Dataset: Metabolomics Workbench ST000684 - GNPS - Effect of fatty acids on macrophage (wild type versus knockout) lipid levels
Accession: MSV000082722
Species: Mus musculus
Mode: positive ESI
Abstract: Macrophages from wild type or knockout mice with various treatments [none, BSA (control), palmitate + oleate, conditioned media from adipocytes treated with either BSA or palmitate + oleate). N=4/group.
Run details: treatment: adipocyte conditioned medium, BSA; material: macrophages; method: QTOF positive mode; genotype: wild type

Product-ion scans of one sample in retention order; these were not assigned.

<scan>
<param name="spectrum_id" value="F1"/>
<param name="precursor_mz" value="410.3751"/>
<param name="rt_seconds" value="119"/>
<productMz>59.065 132.108 132.132 132.140 149.023 151.026 180.112 193.042 308.163 308.187 309.205 325.202 336.240 336.261 347.290 351.257 352.238 357.281 364.322 369.208 392.302 392.326 393.251 393.276 393.320 410.369</productMz>
<I>23.38 2.05 5.80 3.07 2.18 1.46 1.59 3.30 1.04 4.17 3.13 2.14 3.27 3.27 1.11 19.49 4.46 4.49 3.40 45.24 1.18 7.06 4.71 10.60 7.07 100.00</I>
</scan>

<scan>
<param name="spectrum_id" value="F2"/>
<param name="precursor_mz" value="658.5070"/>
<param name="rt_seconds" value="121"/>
<productMz>85.098 89.061 133.085 177.111 251.054 256.259 271.265 279.161 315.278 451.211 459.265 459.285 597.455 599.351 623.449 641.282 641.486 658.505</productMz>
<I>0.56 0.98 1.68 1.39 0.59 4.06 1.34 0.95 0.51 1.15 0.85 1.58 0.71 0.62 0.72 3.27 10.60 100.00</I>
</scan>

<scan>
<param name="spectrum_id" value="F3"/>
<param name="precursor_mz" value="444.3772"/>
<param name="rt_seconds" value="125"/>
<productMz>59.063 88.110 95.087 127.072 183.133 185.113 269.212 285.256 325.318 331.296 377.306 384.189 391.230 391.273 395.328 399.248 399.282 401.256 401.265 409.335 426.285 427.307 427.324 427.334 427.344 427.356 427.379 444.376</productMz>
<I>28.64 3.12 1.72 1.76 1.59 5.06 2.57 1.98 2.12 2.85 7.22 6.90 2.32 1.55 1.95 1.56 6.26 1.57 3.53 12.89 3.23 8.50 1.62 3.64 3.12 2.43 2.43 100.00</I>
</scan>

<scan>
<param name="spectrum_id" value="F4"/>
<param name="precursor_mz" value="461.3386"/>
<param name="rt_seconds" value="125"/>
<productMz>59.063 88.112 197.079 327.201 327.215 401.250 401.285 408.346 416.210 418.241 426.304 426.324 426.348 427.355 461.342</productMz>
<I>51.37 1.77 2.65 1.14 3.42 2.52 3.78 11.46 2.57 27.69 1.30 3.90 3.90 2.60 100.00</I>
</scan>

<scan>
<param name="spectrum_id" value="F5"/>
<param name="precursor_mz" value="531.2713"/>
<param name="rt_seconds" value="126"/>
<productMz>59.064 119.083 133.066 301.140 307.115 397.203 411.177 471.198 471.256 471.281 472.288</productMz>
<I>22.82 75.94 32.89 9.66 16.26 22.20 15.06 16.12 26.19 36.28 100.00</I>
</scan>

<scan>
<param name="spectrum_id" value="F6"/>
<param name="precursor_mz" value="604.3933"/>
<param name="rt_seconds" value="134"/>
<productMz>104.109 185.077 326.301 341.302 348.214 385.266 390.272 397.242 411.314 421.351 441.311 441.329 463.332 463.358 484.230 487.281 507.420 524.440 524.459 544.196 544.275 545.301 545.326 546.361 569.321 587.454 602.477 604.393</productMz>
<I>1.56 0.98 3.19 1.19 1.95 1.03 2.33 1.04 1.59 1.07 1.35 1.08 2.21 1.41 1.15 3.98 1.77 2.10 4.11 2.75 2.13 4.32 30.32 12.05 1.25 1.27 1.28 100.00</I>
</scan>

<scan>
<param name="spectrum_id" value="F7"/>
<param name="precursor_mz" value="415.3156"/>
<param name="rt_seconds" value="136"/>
<productMz>295.195 355.218 397.311 415.321</productMz>
<I>100.00 23.13 5.16 7.78</I>
</scan>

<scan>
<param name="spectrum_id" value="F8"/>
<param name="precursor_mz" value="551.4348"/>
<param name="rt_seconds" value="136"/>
<productMz>295.195 343.228 469.293 551.429</productMz>
<I>77.59 1.58 3.99 100.00</I>
</scan>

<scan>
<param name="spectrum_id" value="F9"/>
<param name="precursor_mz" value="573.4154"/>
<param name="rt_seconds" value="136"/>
<productMz>217.053 261.042 295.127 317.175 317.188 426.328 453.181 513.104 513.183 513.221 513.248 513.306 513.375 514.305 530.295 555.324 571.588 573.416</productMz>
<I>0.87 1.56 0.77 0.69 0.83 1.22 13.35 2.61 1.15 0.57 0.95 1.34 0.51 0.96 1.25 0.53 0.54 100.00</I>
</scan>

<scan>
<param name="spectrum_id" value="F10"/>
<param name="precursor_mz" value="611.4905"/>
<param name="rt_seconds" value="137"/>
<productMz>295.194 355.217 551.319 551.433 611.492</productMz>
<I>100.00 5.27 2.29 85.94 6.73</I>
</scan>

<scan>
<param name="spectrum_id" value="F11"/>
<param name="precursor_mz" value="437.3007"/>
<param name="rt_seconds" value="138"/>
<productMz>217.053 261.046 295.194 336.212 336.221 355.220 355.236 376.169 377.130 377.197 377.245 396.165 396.242 396.283 401.348 419.356 437.306</productMz>
<I>4.09 13.01 72.80 2.64 9.50 5.13 3.17 2.40 24.13 100.00 2.11 2.47 3.55 2.89 3.72 5.87 82.03</I>
</scan>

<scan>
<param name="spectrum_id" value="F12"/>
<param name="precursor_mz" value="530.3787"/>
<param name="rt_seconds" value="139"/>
<productMz>59.064 88.115 104.104 123.083 131.073 132.136 161.020 215.958 227.162 274.266 274.279 341.300 410.269 427.268 427.297 470.314 471.271 471.303 489.241 495.255 495.359 495.384 495.409 512.365 513.255 513.391 513.442 530.377</productMz>
<I>1.28 2.81 2.55 0.74 1.14 0.76 1.69 0.98 1.50 6.18 10.82 3.07 5.05 7.22 2.06 0.72 2.17 26.39 1.47 0.74 5.39 3.33 2.22 0.75 3.01 2.26 0.75 100.00</I>
</scan>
